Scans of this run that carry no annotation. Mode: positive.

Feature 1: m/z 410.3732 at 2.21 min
59.0629 ... 0.52, 69.0695 ... 0.04, 115.0766 ... 0.06, 121.0295 ... 0.06, 149.0223 ... 1.00, 167.0369 ... 0.11, 243.2404 ... 0.05, 261.1513 ... 0.11, 279.1619 ... 0.15, 335.2938 ... 0.03
352.3555 ... 0.05, 374.3004 ... 0.04, 375.2124 ... 0.05, 393.2255 ... 0.31, 393.3196 ... 0.12, 410.3738 ... 0.96

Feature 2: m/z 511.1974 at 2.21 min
184.0741 ... 0.07, 185.0800 ... 0.01, 390.9737 ... 0.03, 455.1380 ... 0.40, 473.1429 ... 0.01, 493.3595 ... 0.02, 511.1942 ... 1.00

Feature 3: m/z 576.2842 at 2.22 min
88.0769 ... 0.16, 245.0004 ... 0.02, 321.0325 ... 0.04, 377.0867 ... 0.07, 377.1048 ... 0.02, 433.1550 ... 0.35, 489.2081 ... 0.03, 489.2298 ... 0.01, 520.2281 ... 0.03, 574.4562 ... 0.02
576.2850 ... 1.00

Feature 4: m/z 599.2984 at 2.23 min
59.0621 ... 0.16, 111.0921 ... 1.00, 195.0386 ... 0.10, 217.0241 ... 0.15, 219.1717 ... 0.21, 319.2351 ... 0.13, 405.2661 ... 0.10, 418.3714 ... 0.10, 433.1616 ... 0.10, 477.1429 ... 0.38
479.1815 ... 0.11, 493.1925 ... 0.21, 495.1707 ... 0.09, 539.1845 ... 0.08, 539.2700 ... 0.39, 539.3440 ... 0.17, 581.4387 ... 0.12, 599.3033 ... 0.76

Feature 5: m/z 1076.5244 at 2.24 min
433.1581 ... 0.11, 588.3205 ... 1.00, 1076.5225 ... 0.14

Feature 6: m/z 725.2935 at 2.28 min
195.0393 ... 0.51, 237.0823 ... 1.00, 429.0362 ... 0.03, 469.0596 ... 0.11, 662.3886 ... 0.04, 683.3965 ... 0.08, 725.2869 ... 0.82

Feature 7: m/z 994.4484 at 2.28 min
377.0731 ... 0.05, 377.0829 ... 0.08, 377.0970 ... 0.58, 433.1634 ... 0.44, 489.1737 ... 0.14, 489.2172 ... 1.00, 489.2387 ... 0.33, 506.2326 ... 0.39, 546.3450 ... 0.17, 546.3710 ... 0.09
678.5645 ... 0.07, 845.6014 ... 0.07, 865.3009 ... 0.18, 874.6172 ... 0.11, 921.3652 ... 0.15, 977.4386 ... 0.20, 994.4385 ... 0.93

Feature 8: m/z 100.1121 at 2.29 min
53.0423 ... 0.04, 55.0574 ... 1.00, 83.0878 ... 0.75, 100.1148 ... 0.52

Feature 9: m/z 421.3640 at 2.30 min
184.9940 ... 0.18, 195.0370 ... 0.03, 257.0006 ... 0.03, 279.2301 ... 0.26, 301.2138 ... 0.15, 313.0195 ... 0.12, 314.0016 ... 0.04, 339.2482 ... 0.04, 361.2226 ... 1.00, 379.2227 ... 0.30
379.2560 ... 0.04, 386.2998 ... 0.04, 403.3278 ... 0.22, 403.3561 ... 0.22, 421.3686 ... 0.58

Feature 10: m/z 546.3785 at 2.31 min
146.9819 ... 0.27, 341.3040 ... 0.40, 487.2788 ... 1.00, 505.1980 ... 0.03

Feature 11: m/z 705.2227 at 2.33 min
184.0815 ... 0.06, 217.0042 ... 0.07, 217.0192 ... 0.47, 448.9949 ... 0.51, 455.1264 ... 0.31, 455.1456 ... 0.11, 455.1672 ... 0.13, 511.2000 ... 0.92, 511.2353 ... 0.10, 511.3853 ... 0.10
617.4482 ... 0.25, 617.4929 ... 0.11, 645.3239 ... 0.11, 647.4642 ... 0.08, 664.4042 ... 0.16, 705.2288 ... 1.00

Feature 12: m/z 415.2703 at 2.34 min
295.1931 ... 1.00, 296.1992 ... 0.04, 313.2045 ... 0.15, 355.2162 ... 0.25

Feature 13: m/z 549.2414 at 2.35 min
148.8892 ... 0.04, 195.0342 ... 0.04, 232.9819 ... 0.29, 293.0057 ... 0.11, 489.2242 ... 1.00, 489.3343 ... 0.04, 507.2361 ... 0.06

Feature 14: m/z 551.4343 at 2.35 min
59.0640 ... 0.04, 184.0780 ... 0.04, 233.9866 ... 0.03, 294.9915 ... 0.03, 295.1936 ... 0.90, 313.2063 ... 0.18, 357.1480 ... 0.03, 357.1943 ... 0.05, 431.1766 ... 0.04, 490.2296 ... 0.03
491.2352 ... 0.18, 491.3292 ... 0.04, 515.4321 ... 0.05, 551.4322 ... 1.00

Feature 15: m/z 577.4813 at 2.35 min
59.0623 ... 0.03, 139.1114 ... 0.03, 175.1408 ... 0.03, 195.0470 ... 0.04, 279.2392 ... 0.04, 321.2920 ... 0.03, 375.3551 ... 0.03, 391.3515 ... 0.03, 391.3766 ... 0.03, 435.3394 ... 0.03
456.1975 ... 0.03, 457.1821 ... 0.09, 517.2261 ... 0.06, 541.4567 ... 0.05, 541.4778 ... 0.04, 559.4731 ... 0.28, 560.3168 ... 0.03, 577.4789 ... 1.00

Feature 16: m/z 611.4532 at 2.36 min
277.2173 ... 0.07, 279.2296 ... 0.07, 280.2347 ... 0.09, 295.1949 ... 1.00, 296.2319 ... 0.05, 313.2054 ... 0.17, 355.2156 ... 0.05, 403.3426 ... 0.05, 417.2113 ... 0.09, 491.2330 ... 0.10
551.3563 ... 0.04, 551.4305 ... 0.90, 558.4513 ... 0.15, 558.4761 ... 0.06, 576.4653 ... 0.41, 593.4721 ... 0.06, 594.4800 ... 0.33, 611.4609 ... 0.16

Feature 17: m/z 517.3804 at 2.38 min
195.0418 ... 0.01, 217.0134 ... 0.04, 237.1465 ... 0.22, 239.1558 ... 0.08, 279.2679 ... 0.02, 295.1915 ... 0.02, 301.2119 ... 0.01, 303.2230 ... 0.04, 321.2414 ... 0.12, 353.2499 ... 0.03
369.1560 ... 0.09, 405.1407 ... 0.02, 415.1485 ... 0.08, 457.1639 ... 0.03, 461.1757 ... 0.12, 461.1975 ... 0.07, 515.7203 ... 0.02, 517.3822 ... 1.00

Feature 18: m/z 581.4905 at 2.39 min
59.0630 ... 0.66, 161.1331 ... 0.22, 195.0468 ... 1.00, 341.3334 ... 0.11, 370.3589 ... 0.21, 461.1892 ... 0.37, 477.2168 ... 0.38, 521.2960 ... 0.26, 521.3766 ... 0.26, 563.3272 ... 0.27

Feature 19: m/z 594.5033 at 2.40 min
100.1144 ... 0.04, 195.0359 ... 0.04, 279.2328 ... 0.10, 447.3511 ... 0.03, 463.3924 ... 0.06, 534.3511 ... 0.06, 541.4681 ... 0.17, 559.4321 ... 0.05, 559.4747 ... 1.00, 576.5007 ... 0.05
577.4818 ... 0.42

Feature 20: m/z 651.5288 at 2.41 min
59.0631 ... 0.10, 184.0742 ... 0.23, 185.0787 ... 0.05, 195.0371 ... 0.01, 395.0867 ... 0.03, 457.3022 ... 0.01, 457.3405 ... 0.02, 457.3601 ... 0.03, 489.2400 ... 0.01, 547.2729 ... 0.02
562.3175 ... 0.01, 591.4006 ... 0.01, 593.4698 ... 0.01, 593.4889 ... 0.05, 607.4026 ... 0.01, 616.4683 ... 0.01, 633.5129 ... 0.01, 651.5284 ... 1.00

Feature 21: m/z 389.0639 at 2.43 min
116.9682 ... 0.28, 134.9780 ... 0.04, 195.0361 ... 1.00, 371.0551 ... 0.21, 389.0642 ... 0.08

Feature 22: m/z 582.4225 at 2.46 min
184.0739 ... 0.14, 506.3592 ... 0.08, 524.3705 ... 1.00, 582.4225 ... 0.10

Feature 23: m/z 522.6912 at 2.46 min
86.1028 ... 0.15, 100.1112 ... 0.05, 104.1093 ... 0.15, 104.1214 ... 0.05, 184.0744 ... 1.00, 504.3404 ... 0.56, 504.3954 ... 0.07, 504.4208 ... 0.07, 505.4070 ... 0.17, 505.4182 ... 0.10

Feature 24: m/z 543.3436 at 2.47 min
104.1079 ... 0.10, 217.0180 ... 0.02, 316.9571 ... 0.02, 323.2185 ... 0.02, 341.3037 ... 0.02, 395.1670 ... 0.03, 447.2217 ... 0.02, 447.2465 ... 0.02, 459.2199 ... 0.03, 459.2414 ... 0.02
483.1859 ... 0.03, 483.2154 ... 0.02, 485.2211 ... 0.02, 506.2837 ... 0.04, 506.3588 ... 0.14, 513.8059 ... 0.05, 525.4619 ... 0.02, 543.3456 ... 1.00

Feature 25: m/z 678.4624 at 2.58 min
184.0724 ... 0.14, 185.0789 ... 0.03, 395.0809 ... 0.05, 484.3729 ... 0.03, 574.2964 ... 0.06, 580.5228 ... 0.02, 617.2075 ... 0.05, 618.1666 ... 0.10, 618.1994 ... 0.09, 618.2493 ... 0.02
618.2984 ... 0.02, 618.4413 ... 0.05, 620.4269 ... 0.02, 620.4832 ... 0.03, 625.4658 ... 0.02, 642.4725 ... 0.03, 661.4757 ... 0.03, 678.4569 ... 1.00

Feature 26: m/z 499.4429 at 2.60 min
59.0632 ... 0.40, 195.0347 ... 0.13, 217.0192 ... 0.98, 321.2083 ... 0.45, 345.9482 ... 0.29, 373.9623 ... 0.31, 379.1671 ... 0.61, 379.2678 ... 0.15, 379.2971 ... 0.16, 380.2477 ... 0.22
381.2241 ... 0.13, 395.1779 ... 0.14, 403.2220 ... 0.15, 439.1884 ... 0.16, 439.2052 ... 0.15, 439.2448 ... 0.14, 439.2862 ... 0.16, 499.4422 ... 1.00

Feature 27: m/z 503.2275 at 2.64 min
147.0232 ... 0.07, 195.0448 ... 0.05, 232.9867 ... 0.05, 241.0595 ... 0.07, 309.1340 ... 0.13, 320.8786 ... 0.06, 321.0271 ... 0.32, 321.0423 ... 0.13, 323.2266 ... 0.14, 338.9063 ... 0.04
339.1610 ... 0.08, 351.0200 ... 0.06, 377.0918 ... 1.00, 397.0303 ... 0.13, 433.1508 ... 0.40, 442.2791 ... 0.09, 443.2250 ... 0.07, 503.2315 ... 0.76

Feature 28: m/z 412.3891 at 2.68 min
59.0632 ... 0.64, 100.1121 ... 0.22, 149.0216 ... 0.04, 217.0190 ... 0.29, 218.0204 ... 0.35, 232.9839 ... 0.33, 293.0019 ... 0.29, 293.0213 ... 0.05, 311.0160 ... 0.11, 352.0434 ... 0.11
352.3339 ... 0.04, 354.3368 ... 0.05, 359.3007 ... 0.04, 377.3430 ... 0.12, 395.2350 ... 0.05, 395.2817 ... 0.09, 395.3444 ... 0.05, 412.3899 ... 1.00

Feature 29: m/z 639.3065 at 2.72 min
337.0214 ... 0.02, 338.0268 ... 0.02, 339.0283 ... 0.02, 393.0805 ... 0.02, 394.0874 ... 0.02, 395.0961 ... 0.02, 526.1849 ... 0.05, 527.1829 ... 0.12, 582.2462 ... 0.11, 583.2448 ... 0.50
622.3152 ... 0.05, 639.3083 ... 1.00

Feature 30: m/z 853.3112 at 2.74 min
217.0181 ... 0.32, 637.3041 ... 0.03, 659.2860 ... 0.57, 735.2789 ... 0.05, 793.2294 ... 0.02, 793.2517 ... 0.03, 853.3117 ... 1.00

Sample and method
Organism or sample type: Homo sapiens
Run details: clinical group: healthy control; material: fasted plasma; method: positive mode QTOF
Title: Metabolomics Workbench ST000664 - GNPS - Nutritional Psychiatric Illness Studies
